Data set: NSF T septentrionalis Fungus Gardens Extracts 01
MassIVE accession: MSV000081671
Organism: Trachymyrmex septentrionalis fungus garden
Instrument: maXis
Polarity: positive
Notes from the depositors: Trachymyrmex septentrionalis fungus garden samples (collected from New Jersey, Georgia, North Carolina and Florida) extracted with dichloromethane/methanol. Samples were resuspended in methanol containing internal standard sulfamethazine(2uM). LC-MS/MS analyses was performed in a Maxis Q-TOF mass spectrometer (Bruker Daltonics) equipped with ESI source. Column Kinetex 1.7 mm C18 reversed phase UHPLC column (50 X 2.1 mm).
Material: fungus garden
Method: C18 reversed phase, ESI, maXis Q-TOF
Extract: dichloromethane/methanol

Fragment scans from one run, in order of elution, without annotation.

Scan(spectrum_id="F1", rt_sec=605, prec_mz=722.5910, peaks=[(722.597,100.0),(460.361,31.0),(461.364,26.1),(498.383,24.5),(245.119,21.3),(720.566,19.8),(484.363,15.6),(719.472,14.2),(308.153,14.1),(267.092,14.1),(249.075,14.0),(720.492,12.1),(285.099,11.9),(332.146,11.4),(221.081,11.0),(474.371,10.6),(326.153,10.2),(377.318,10.1),(467.375,9.7),(194.098,9.5),(661.471,9.0),(603.535,8.9),(480.356,8.1),(193.094,7.9),(551.329,7.7),(466.358,7.6),(443.342,7.2),(312.165,6.8),(588.338,6.8),(469.216,6.3),(607.386,6.2),(340.318,6.1),(623.497,6.1),(251.113,6.0),(277.140,6.0),(485.363,5.9)])

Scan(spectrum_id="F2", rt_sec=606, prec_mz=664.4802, peaks=[(664.475,100.0),(257.226,72.8),(552.347,62.4),(662.494,43.8),(553.357,38.3),(303.239,35.8),(492.334,26.5),(258.229,20.5),(313.266,17.8),(608.413,17.2),(193.124,16.2),(362.201,15.5),(380.206,14.4),(510.341,12.9),(194.120,12.8),(346.190,12.2),(290.208,11.9),(436.271,11.9),(495.263,11.7),(550.370,11.4),(260.120,11.1),(440.247,11.0),(341.376,10.9),(363.165,10.8),(394.230,10.8),(234.146,10.5),(546.225,10.4),(278.168,9.9),(214.120,9.8),(275.211,9.4),(293.217,9.4),(338.165,9.2),(547.140,9.2),(496.273,9.0),(364.354,8.8),(372.245,8.7)])

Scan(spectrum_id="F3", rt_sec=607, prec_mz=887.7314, peaks=[(293.210,100.0),(631.490,63.7),(605.480,54.1),(885.712,43.8),(884.707,38.9),(883.695,30.1),(577.517,25.7),(632.497,25.3),(887.733,22.5),(606.483,19.2),(305.282,14.7),(633.499,12.1),(261.228,11.2),(575.501,10.9),(294.212,10.7),(869.744,10.4),(627.455,10.0),(615.500,9.9),(313.281,9.8),(459.377,9.8),(468.378,9.6),(333.199,9.1),(885.630,9.0),(258.150,8.2),(772.657,8.2),(613.479,7.9),(629.466,7.8),(448.208,7.4),(239.238,7.1),(305.146,7.1),(475.166,7.0),(392.307,6.7),(226.169,6.6),(275.177,6.6),(277.211,6.6),(294.074,6.6)])

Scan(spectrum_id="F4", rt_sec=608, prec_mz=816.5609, peaks=[(816.558,100.0),(283.120,20.5),(814.538,12.8),(815.031,10.4),(517.394,9.0),(756.526,8.4),(601.516,6.7),(362.165,6.2),(519.396,5.6),(364.172,5.5),(603.525,5.5),(237.112,5.2),(704.436,5.1),(481.111,4.8),(299.146,4.7),(436.232,4.1),(284.124,3.9),(644.548,3.8),(518.393,3.6),(756.594,3.5),(575.504,3.4),(599.496,3.4),(644.428,3.3),(814.650,3.3),(754.515,3.2),(339.289,3.1),(236.149,3.1),(584.447,3.1),(521.388,3.1),(323.130,3.0),(284.149,2.9),(293.168,2.8),(322.163,2.8),(600.512,2.8),(235.119,2.7),(781.510,2.7)])

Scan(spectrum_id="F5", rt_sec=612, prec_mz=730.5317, peaks=[(730.522,100.0),(239.094,22.2),(257.100,17.0),(472.365,14.7),(728.505,14.4),(237.077,14.0),(195.101,14.0),(498.378,14.0),(474.378,12.1),(496.368,11.6),(281.097,9.7),(589.521,9.5),(453.345,9.5),(236.145,8.0),(600.502,7.9),(599.504,7.7),(279.080,6.8),(258.107,6.4),(618.390,6.4),(221.082,6.3),(591.526,6.3),(470.342,6.2),(454.348,5.7),(728.614,5.3),(728.563,5.1),(473.362,4.9),(621.486,4.8),(571.457,4.6),(603.520,4.6),(575.497,4.5),(619.397,4.5),(468.337,4.3),(446.065,4.1),(592.535,4.1),(709.358,4.0),(167.990,3.9)])

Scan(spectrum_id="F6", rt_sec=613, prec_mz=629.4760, peaks=[(629.481,100.0),(239.053,29.2),(313.278,25.4),(221.043,21.0),(521.312,19.7),(373.240,19.3),(325.207,13.1),(462.238,9.3),(627.513,8.8),(499.450,7.9),(351.258,7.0),(222.050,6.8),(512.548,6.3),(313.313,6.0),(241.093,5.9),(342.355,5.9),(231.156,5.6),(596.535,5.4),(211.065,5.3),(260.085,5.2),(262.225,5.2),(375.255,5.2),(293.258,5.2),(378.202,5.0),(463.248,5.0),(627.411,5.0),(339.277,4.9),(314.292,4.9),(335.257,4.9),(465.264,4.8),(266.204,4.7),(443.365,4.7),(615.509,4.5),(351.180,4.4),(359.039,4.3),(240.055,4.3)])

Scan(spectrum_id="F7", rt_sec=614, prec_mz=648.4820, peaks=[(339.291,100.0),(286.143,98.9),(304.158,88.7),(277.212,78.4),(615.497,46.4),(305.154,38.8),(490.353,36.8),(259.204,36.7),(646.619,31.8),(351.251,31.2),(350.157,27.0),(322.161,24.1),(435.285,23.5),(378.229,22.1),(645.503,22.0),(287.150,21.5),(258.147,21.2),(535.323,21.2),(462.275,20.3),(645.577,20.3),(340.301,20.0),(245.113,19.7),(406.228,19.7),(416.277,19.6),(536.354,19.4),(176.104,18.5),(518.352,18.2),(194.053,17.7),(388.293,17.6),(249.225,17.4),(646.552,17.1),(463.280,16.7),(226.127,16.2),(425.240,16.2),(186.144,16.1),(211.063,16.1)])

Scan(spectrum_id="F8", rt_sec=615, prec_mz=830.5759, peaks=[(830.575,100.0),(828.551,7.4),(770.548,6.9),(771.563,5.8),(334.162,5.8),(335.168,4.6),(705.505,4.1),(477.320,3.8),(719.460,3.3),(535.431,3.1),(391.206,2.9),(397.365,2.6),(597.480,2.5),(658.436,2.5),(815.601,2.5),(400.276,2.3),(828.794,2.2),(586.236,2.1),(294.241,2.1),(706.519,2.1),(718.441,2.1),(261.174,2.0),(355.130,2.0),(200.095,2.0),(280.264,2.0),(295.116,2.0),(828.971,2.0),(239.234,1.9),(496.501,1.9),(197.147,1.9),(203.180,1.9),(409.253,1.9),(451.219,1.8),(758.588,1.8),(826.584,1.8),(827.101,1.8)])

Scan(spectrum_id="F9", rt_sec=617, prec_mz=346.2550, peaks=[(346.257,100.0),(276.143,4.6),(181.955,4.1),(266.122,3.8),(214.112,3.4),(344.325,3.3)])

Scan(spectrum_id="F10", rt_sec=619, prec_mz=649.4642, peaks=[(649.463,100.0),(647.444,26.8),(537.337,20.2),(535.317,10.4),(589.441,9.3),(538.348,4.3),(590.458,3.8),(213.079,3.2),(214.078,3.0),(646.635,2.8),(229.072,2.6),(477.308,2.5),(592.536,2.2),(337.279,2.1),(297.088,2.0),(509.479,2.0),(276.172,2.0),(233.218,1.9),(536.321,1.9),(335.266,1.8),(187.088,1.7),(647.623,1.7),(483.376,1.7),(299.255,1.7),(321.203,1.7),(194.051,1.7),(388.287,1.7),(363.172,1.7),(220.125,1.6),(304.166,1.6),(286.144,1.5),(322.159,1.5),(379.219,1.4),(587.443,1.4),(304.135,1.4),(342.220,1.3)])

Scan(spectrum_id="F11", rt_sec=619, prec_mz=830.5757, peaks=[(830.577,100.0),(770.551,11.7),(334.167,7.4),(828.554,6.2),(771.560,4.7),(352.173,2.9),(756.502,2.7),(755.506,2.4),(335.171,2.4),(306.174,2.3),(827.608,2.2),(768.533,2.1),(288.158,2.1),(658.434,1.7),(754.491,1.7),(718.453,1.6),(716.463,1.5),(716.429,1.2),(572.432,1.2),(719.460,1.2),(828.615,1.2),(773.521,1.1),(815.603,1.1),(316.150,1.1),(826.611,1.1),(481.380,1.0),(353.173,1.0),(598.484,1.0),(354.177,1.0),(592.424,1.0),(775.552,1.0),(339.136,1.0),(331.211,0.9),(772.554,0.9),(601.513,0.8),(660.452,0.8)])

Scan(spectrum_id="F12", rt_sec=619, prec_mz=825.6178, peaks=[(334.165,100.0),(352.175,84.8),(316.154,18.4),(335.170,17.9),(353.180,17.1),(306.171,16.9),(288.157,12.8),(823.604,11.1),(332.152,9.0),(242.151,7.8),(350.161,6.6),(510.276,5.6),(298.150,5.1),(576.523,5.0),(599.501,5.0),(473.309,4.8),(286.150,4.6),(768.540,4.6),(509.260,4.4),(823.536,4.2),(543.376,4.2),(595.435,4.2),(811.530,4.0),(821.617,4.0),(231.132,3.9),(270.150,3.9),(436.297,3.9),(755.508,3.9),(307.176,3.7),(822.627,3.7),(770.539,3.7),(219.174,3.6),(399.232,3.5),(483.331,3.4),(222.113,3.3),(480.326,3.3)])

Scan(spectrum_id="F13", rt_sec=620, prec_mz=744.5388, peaks=[(744.538,100.0),(600.508,37.1),(599.500,24.1),(601.506,20.5),(742.521,20.0),(498.385,17.1),(684.515,16.0),(484.368,15.0),(308.148,12.7),(251.089,12.5),(632.412,11.2),(338.276,8.3),(485.371,6.8),(685.523,6.7),(740.616,6.4),(659.514,6.2),(666.535,6.1),(486.373,5.8),(263.235,5.8),(572.389,5.7),(602.506,5.3),(688.524,5.3),(630.398,5.1),(667.549,4.7),(290.138,4.5),(550.527,4.4),(269.100,4.2),(474.382,4.2),(554.406,4.0),(741.601,3.9),(210.086,3.9),(247.097,3.9),(337.277,3.6),(383.241,3.6),(475.385,3.6),(741.471,3.5)])

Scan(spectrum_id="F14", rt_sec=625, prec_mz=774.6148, peaks=[(774.619,100.0),(772.595,14.5),(756.583,13.9),(693.990,12.7),(477.353,12.0),(688.535,11.2),(499.367,10.5),(512.353,10.1),(491.361,10.0),(599.496,9.9),(434.302,8.8),(713.557,8.6),(480.371,8.2),(760.600,8.1),(342.197,7.8),(757.570,7.5),(471.350,7.4),(771.189,7.2),(498.379,7.0),(400.333,6.9),(478.392,6.7),(353.278,6.6),(479.378,6.6),(502.441,6.6),(512.396,6.5),(299.242,6.3),(669.538,6.1),(271.240,6.1),(504.311,6.0),(734.604,6.0),(577.514,5.9),(355.074,5.7),(589.049,5.7),(646.400,5.7),(233.933,5.6),(614.313,5.6)])

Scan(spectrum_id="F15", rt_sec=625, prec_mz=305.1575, peaks=[(305.159,100.0),(303.086,14.8),(261.891,12.5),(233.897,9.2),(260.212,9.0),(263.234,8.3),(303.180,5.3)])

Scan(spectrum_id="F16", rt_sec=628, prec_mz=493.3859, peaks=[(381.261,100.0),(493.385,72.5),(269.138,19.2),(382.260,13.6),(491.322,8.9),(408.326,7.9),(490.324,7.2),(243.057,7.1),(296.318,6.6),(364.177,5.2),(325.329,5.0),(490.452,5.0),(223.128,4.7),(375.221,3.9),(270.144,3.7),(449.384,3.6),(236.093,3.5),(383.277,3.5),(491.438,3.4),(481.418,3.1)])

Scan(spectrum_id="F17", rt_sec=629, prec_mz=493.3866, peaks=[(381.261,100.0),(493.384,64.1),(269.134,25.1),(382.263,17.2),(270.147,4.7),(291.984,3.5)])

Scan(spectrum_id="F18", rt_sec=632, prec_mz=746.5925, peaks=[(746.593,100.0),(688.510,47.3),(484.364,36.6),(498.379,25.8),(744.532,24.4),(666.526,20.1),(689.512,19.9),(485.362,11.0),(499.386,10.2),(575.494,9.4),(667.528,8.2),(743.558,8.2),(203.184,8.0),(466.352,7.5),(576.383,7.4),(743.514,6.6),(236.149,6.5),(554.414,6.2),(488.395,6.0),(311.112,5.6),(724.507,5.6),(493.384,5.5),(307.034,5.5),(331.177,5.5),(414.229,5.5),(603.535,5.0),(192.104,5.0),(191.166,4.9),(275.161,4.9),(571.462,4.9),(636.480,4.9),(211.060,4.8),(255.218,4.8),(378.316,4.8),(510.365,4.8),(744.606,4.8)])

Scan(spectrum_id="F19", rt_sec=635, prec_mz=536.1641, peaks=[(299.061,100.0),(282.279,45.0),(281.051,23.8),(344.975,20.5),(282.051,17.5),(415.035,15.9),(225.043,15.1),(345.976,14.4),(300.062,12.3),(416.040,11.7),(346.978,9.3),(326.963,9.2),(417.037,7.8),(341.014,7.5),(327.970,7.2),(328.961,7.1),(299.305,6.6),(283.047,6.2),(281.290,5.8),(283.274,5.8),(359.032,5.8),(361.025,5.8),(360.028,5.5),(266.996,5.2),(458.482,5.0),(239.105,4.4),(262.253,4.1),(457.341,4.1),(227.043,4.0),(363.154,4.0),(470.445,4.0),(401.011,3.9),(329.967,3.8),(533.527,3.5),(257.027,3.3),(342.012,3.2)])

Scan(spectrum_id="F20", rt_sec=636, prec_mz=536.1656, peaks=[(299.062,100.0),(300.061,26.1),(282.278,25.3),(281.053,24.0),(344.977,20.7),(301.059,18.1),(415.038,17.0),(282.050,12.4),(359.025,10.1),(283.054,9.0),(341.019,8.1),(345.982,7.9),(281.293,7.6),(221.085,7.1),(225.043,7.1),(355.064,5.6),(326.959,5.2),(416.039,5.2),(302.060,4.8),(324.987,4.6),(240.098,4.6),(226.040,4.4),(534.410,3.8),(464.517,3.5),(533.495,3.5),(340.304,3.3),(237.037,3.2),(299.295,3.1),(534.373,3.0)])

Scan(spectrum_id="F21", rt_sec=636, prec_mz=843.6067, peaks=[(843.606,100.0),(783.599,17.4),(249.165,12.9),(841.680,11.8),(784.494,11.7),(346.162,10.6),(840.705,10.4),(782.582,10.1),(311.109,9.9),(731.473,9.7),(784.582,7.8),(576.488,7.5),(321.188,7.0),(841.603,7.0),(346.187,6.9),(575.520,6.9),(241.194,6.7),(277.217,6.7),(559.437,6.4),(251.192,6.3),(733.492,6.2),(278.233,6.1),(294.915,6.1),(323.177,6.0),(585.432,6.0),(764.746,6.0),(239.233,5.8),(298.260,5.8),(333.165,5.8),(785.566,5.8),(560.427,5.7),(564.272,5.7),(732.504,5.7),(230.086,5.6),(601.510,5.5),(699.937,5.5)])

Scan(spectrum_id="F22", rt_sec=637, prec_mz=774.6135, peaks=[(774.620,100.0),(687.516,23.7),(355.073,21.2),(772.611,20.5),(599.502,19.9),(693.986,18.6),(512.366,15.9),(498.376,13.5),(686.510,13.0),(517.392,12.0),(245.230,10.5),(603.536,10.3),(478.367,10.2),(223.060,9.5),(688.512,9.5),(502.344,9.4),(173.079,9.0),(184.082,9.0),(237.147,9.0),(479.358,9.0),(436.378,8.9),(320.265,8.1),(359.036,7.9),(400.325,7.9),(496.363,7.9),(341.025,7.8),(392.250,7.8),(448.295,7.6),(427.298,7.5),(206.118,7.3),(340.172,7.3),(327.164,7.2),(495.347,7.0),(502.414,7.0),(758.593,6.9),(236.153,6.7)])

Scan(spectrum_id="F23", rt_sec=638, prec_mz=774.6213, peaks=[(774.624,100.0),(575.494,13.1),(772.597,11.7),(693.991,11.1),(479.374,10.7),(355.068,9.0),(498.377,7.8),(512.360,7.0),(771.606,7.0),(492.387,6.4),(480.378,6.1),(427.389,5.6),(209.199,5.5),(772.553,5.5),(687.529,5.5),(241.142,5.3),(575.533,5.3),(760.613,5.1),(453.238,5.1),(504.380,5.1),(758.640,5.0),(499.372,4.9),(717.447,4.8),(379.349,4.7),(430.345,4.7),(475.382,4.7),(740.792,4.7),(335.267,4.6),(603.532,4.5),(299.256,4.5),(477.242,4.5),(506.353,4.5),(239.229,4.4),(236.124,4.4),(500.407,4.4),(739.451,4.3)])

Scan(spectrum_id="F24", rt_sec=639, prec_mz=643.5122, peaks=[(337.230,100.0),(177.089,96.7),(193.119,77.6),(497.390,37.4),(353.266,13.8),(498.385,13.4),(362.340,10.5),(313.184,10.2),(178.088,9.2),(235.179,8.8),(597.962,8.8),(194.112,8.4),(191.119,7.9),(281.178,7.7),(178.117,7.1),(449.319,6.9),(641.403,6.9),(399.332,6.6),(408.305,5.8),(293.077,5.7),(399.210,5.6),(353.236,5.3),(641.601,5.3),(514.271,4.9),(553.243,4.8),(521.986,4.6),(641.663,4.4),(513.263,4.0),(614.590,4.0),(265.023,3.5),(641.473,3.4),(329.191,3.3),(640.652,3.2)])

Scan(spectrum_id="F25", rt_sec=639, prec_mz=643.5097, peaks=[(337.236,100.0),(193.119,89.9),(177.086,73.9),(338.238,42.1),(497.381,34.2),(353.263,17.9),(498.385,17.0),(354.266,14.7),(178.090,11.5),(194.120,10.8),(209.159,9.5),(265.175,9.3),(183.114,5.9),(353.224,5.5),(187.043,4.9),(429.276,4.6),(383.236,4.5),(641.398,4.5),(559.507,4.2),(343.339,4.1),(210.158,4.0),(333.217,3.5),(640.478,3.5),(409.297,3.5),(310.319,3.4),(570.316,3.4),(497.600,3.2),(316.264,3.1),(416.204,3.1),(497.430,3.1),(337.043,3.0)])

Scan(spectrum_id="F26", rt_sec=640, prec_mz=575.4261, peaks=[(575.433,100.0),(463.301,25.2),(573.526,22.4),(497.275,15.3),(212.143,14.3),(296.304,14.2),(554.576,13.7),(406.338,12.7),(465.323,11.3),(573.430,11.3),(239.229,11.0),(270.983,11.0),(515.420,10.8),(282.284,10.7),(325.005,10.4),(573.360,10.4),(272.193,10.2),(280.258,10.0),(464.299,9.2),(493.281,8.9),(412.314,8.8),(400.111,7.8),(487.318,7.3),(271.187,6.8),(536.978,5.1),(359.190,4.1)])

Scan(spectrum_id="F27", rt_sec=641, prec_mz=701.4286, peaks=[(701.435,100.0),(637.514,18.7),(637.477,16.0),(575.500,13.1),(698.649,9.8),(355.071,9.6),(279.152,9.2),(209.008,9.1),(624.394,8.9),(547.479,8.5),(443.469,8.1),(591.548,8.0),(579.536,7.3),(239.061,7.1),(617.982,7.1),(686.549,7.1),(603.524,6.7),(545.477,6.5),(577.505,6.5),(282.282,6.2),(341.020,6.2),(639.502,6.1),(287.127,5.9),(699.551,5.8),(179.147,5.8),(366.299,5.8),(280.169,5.7),(603.495,5.6),(310.180,5.5),(699.510,5.5),(500.366,5.2),(682.640,5.1),(699.453,4.9),(285.016,4.8),(487.381,4.8),(641.479,4.8)])

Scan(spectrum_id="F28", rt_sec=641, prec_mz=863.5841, peaks=[(863.584,100.0),(637.482,23.6),(861.560,18.1),(598.483,12.0),(311.109,11.7),(309.097,11.6),(860.637,9.7),(638.479,9.5),(367.180,9.3),(859.609,9.1),(861.667,8.1),(575.503,7.9),(277.214,7.5),(597.484,7.5),(385.186,7.4),(803.552,6.9),(293.209,6.7),(860.536,6.6),(291.201,6.4),(255.158,6.3),(860.762,6.1),(747.497,6.0),(605.478,5.9),(751.457,5.9),(241.141,5.9),(317.211,5.7),(265.254,5.6),(380.179,5.6),(859.792,5.5),(451.242,5.4),(579.144,5.4),(804.580,5.2),(293.178,5.1),(801.535,5.1),(214.142,5.0),(392.995,5.0)])

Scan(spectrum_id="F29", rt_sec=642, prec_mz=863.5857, peaks=[(863.582,100.0),(861.569,25.0),(311.113,24.4),(803.559,21.5),(804.562,19.9),(605.478,14.2),(637.480,13.2),(859.601,11.7),(801.558,11.5),(745.464,10.1),(293.212,9.8),(257.229,9.5),(744.447,8.8),(719.516,8.6),(205.118,8.6),(751.455,8.5),(806.568,8.1),(576.503,7.6),(603.528,7.6),(277.216,7.5),(220.167,7.5),(313.692,6.9),(588.471,6.9),(561.402,6.3),(845.621,6.3),(779.632,6.2),(264.154,6.1),(307.164,6.0),(745.502,6.0),(692.612,5.9),(575.494,5.8),(253.202,5.7),(263.160,5.7),(589.006,5.7),(704.516,5.5),(804.502,5.5)])

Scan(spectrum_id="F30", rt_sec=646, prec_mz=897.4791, peaks=[(563.226,100.0),(619.287,69.9),(564.229,35.8),(675.358,34.8),(676.358,22.8),(620.294,21.4),(677.355,17.1),(731.416,15.2),(415.178,13.9),(277.215,11.0),(599.504,9.1),(711.283,8.7),(767.351,7.0),(565.235,5.6),(513.245,5.3),(617.514,5.3),(305.175,5.1),(471.247,5.0),(339.285,4.9),(219.114,4.3),(405.208,4.2),(613.530,3.7),(563.321,3.7),(600.497,3.7),(768.350,3.5),(893.752,3.5),(243.209,3.4),(895.816,3.4),(287.156,3.3),(879.484,3.3),(615.639,3.3),(721.346,3.3),(597.396,3.2),(713.680,3.1),(308.237,3.0)])

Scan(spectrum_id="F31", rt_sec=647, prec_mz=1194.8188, peaks=[(729.289,100.0),(785.348,95.6),(841.421,75.6),(675.348,63.5),(731.412,51.6),(1194.815,45.9),(619.295,44.3),(897.482,38.0),(842.420,31.0),(900.619,30.7),(786.353,29.2),(563.224,28.6),(732.423,28.2),(953.546,26.9),(676.360,26.6),(788.489,22.1),(843.541,19.3),(731.299,16.3),(620.292,14.3),(844.547,14.2),(730.305,14.1),(954.542,14.1),(899.611,13.8),(843.434,13.4),(787.351,12.0),(898.486,11.7),(564.218,11.2),(731.485,10.9),(677.385,10.2),(899.450,10.2),(217.094,9.6),(260.170,9.6),(693.396,8.5),(564.255,8.1),(527.305,7.4),(694.375,7.3)])

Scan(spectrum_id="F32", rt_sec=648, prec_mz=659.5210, peaks=[(659.527,100.0),(321.239,34.0),(377.266,13.7),(339.285,7.5),(657.606,6.8),(621.530,4.5),(323.243,4.2),(341.307,4.1),(546.376,3.9),(311.087,3.8),(640.041,3.7),(657.462,3.5),(311.266,3.4),(247.237,3.3),(378.276,3.3),(657.500,3.2),(322.256,2.8),(442.279,2.7),(321.315,2.7),(505.323,2.5),(371.188,2.4),(377.315,2.4),(647.440,2.4),(380.282,2.2),(626.636,2.2),(656.611,2.2),(433.214,2.1),(582.628,2.0)])

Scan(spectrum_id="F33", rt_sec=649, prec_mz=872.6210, peaks=[(872.621,100.0),(870.613,21.6),(812.601,7.4),(869.610,5.8),(868.639,4.2),(577.512,3.7),(627.436,3.6),(363.166,3.6),(586.438,3.4),(813.586,3.2),(280.135,3.1),(420.200,3.0),(575.498,3.0),(288.160,3.0),(305.111,2.9),(502.334,2.9),(607.544,2.8),(758.573,2.8),(813.617,2.7),(580.474,2.7),(283.020,2.6),(489.363,2.6),(261.216,2.5),(507.227,2.5),(802.531,2.5),(271.242,2.5),(576.507,2.5),(314.132,2.5),(590.510,2.5),(316.151,2.5),(362.155,2.5),(371.376,2.5),(526.400,2.5),(239.241,2.4),(325.121,2.4),(339.152,2.4)])

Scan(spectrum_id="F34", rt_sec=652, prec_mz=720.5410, peaks=[(720.545,100.0),(460.359,53.5),(609.411,30.1),(608.411,27.6),(597.497,16.6),(449.230,14.8),(717.456,14.6),(436.262,13.5),(485.365,11.7),(603.531,11.7),(621.472,10.5),(456.325,10.3),(183.135,9.8),(278.140,9.8),(551.322,9.6),(364.285,9.5),(238.172,9.4),(496.293,9.2),(265.261,8.6),(498.276,8.6),(260.128,8.2),(484.357,8.2),(236.148,7.7),(622.505,7.6),(577.513,7.1),(563.465,6.9),(661.564,6.6),(467.375,6.5),(274.216,6.4),(365.283,6.4),(548.401,6.4),(718.452,6.2),(566.364,6.0),(499.382,5.9),(669.977,5.8),(208.157,5.7)])

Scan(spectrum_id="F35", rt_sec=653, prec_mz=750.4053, peaks=[(709.380,100.0),(710.383,49.5),(711.377,42.6),(734.589,32.0),(748.603,20.4),(712.383,17.4),(735.589,11.7),(713.387,7.0),(746.589,6.7),(474.379,5.8),(484.373,5.6),(732.568,5.5),(475.386,5.4),(747.602,5.2),(488.391,3.2)])

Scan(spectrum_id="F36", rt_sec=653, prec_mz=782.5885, peaks=[(184.072,100.0),(695.522,39.5),(782.588,20.7),(696.524,17.0),(780.636,9.2),(697.535,9.1),(779.621,6.9),(762.614,6.9),(597.485,6.3),(185.074,5.0),(780.545,4.8),(598.486,4.7),(778.615,4.1),(708.575,4.1),(764.632,4.1),(318.133,3.5),(698.539,3.4)])

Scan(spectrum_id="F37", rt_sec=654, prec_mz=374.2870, peaks=[(374.289,100.0),(273.169,5.0),(300.173,3.9),(372.090,3.8),(331.149,3.3)])

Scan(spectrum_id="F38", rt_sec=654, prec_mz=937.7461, peaks=[(937.748,100.0),(935.729,84.9),(934.725,12.8),(653.471,7.7),(933.716,6.6),(334.203,6.4),(337.234,5.4),(847.652,5.0),(493.419,4.8),(577.514,4.5),(614.480,4.2),(177.167,4.1),(918.684,4.1),(549.526,3.9),(603.534,3.9),(594.464,3.6),(683.485,3.5),(597.474,3.5),(522.336,3.4),(617.509,3.3),(781.582,3.3),(494.087,3.3),(333.240,3.1),(479.373,3.1),(588.389,3.1),(796.605,3.1),(333.195,3.0),(658.495,3.0),(509.378,2.9),(745.629,2.9),(198.093,2.9),(459.336,2.9),(868.712,2.9),(320.214,2.9),(735.587,2.8),(618.523,2.7)])

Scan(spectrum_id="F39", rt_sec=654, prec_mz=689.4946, peaks=[(689.497,100.0),(577.369,44.7),(575.509,36.6),(576.499,18.2),(686.713,9.0),(631.537,8.6),(477.452,7.4),(578.375,7.3),(686.430,6.8),(686.557,6.8),(188.197,6.5),(240.240,6.5),(290.220,6.2),(297.242,6.1),(511.476,5.9),(239.069,5.0),(264.242,4.9),(580.395,4.9),(632.507,4.9),(687.594,4.7),(459.276,4.6),(669.369,4.5),(282.284,4.4),(671.560,4.4),(687.528,4.4),(389.101,4.3),(298.272,4.1),(465.228,4.0),(467.462,4.0),(667.445,3.9),(269.224,3.8),(391.346,3.8),(687.768,3.7),(579.371,3.6),(687.441,3.5),(438.314,3.3)])

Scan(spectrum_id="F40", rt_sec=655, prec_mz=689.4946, peaks=[(689.494,100.0),(577.369,22.5),(575.498,19.1),(578.373,9.6),(465.245,9.5),(239.059,7.8),(223.060,5.9),(576.506,5.2),(240.056,5.0),(686.531,3.8),(633.437,3.6),(198.089,3.4),(610.275,3.4),(227.225,3.3),(221.046,3.2),(686.648,3.2),(687.536,3.1),(637.467,3.0),(629.460,3.0),(314.274,2.9),(194.099,2.9),(639.608,2.9),(314.209,2.7),(555.353,2.6),(258.064,2.6),(261.219,2.6),(279.229,2.3),(384.333,2.3),(561.368,2.3),(278.140,2.1),(614.109,2.1),(630.554,2.1),(634.447,2.1),(687.432,2.1),(214.187,2.1),(449.283,2.1)])
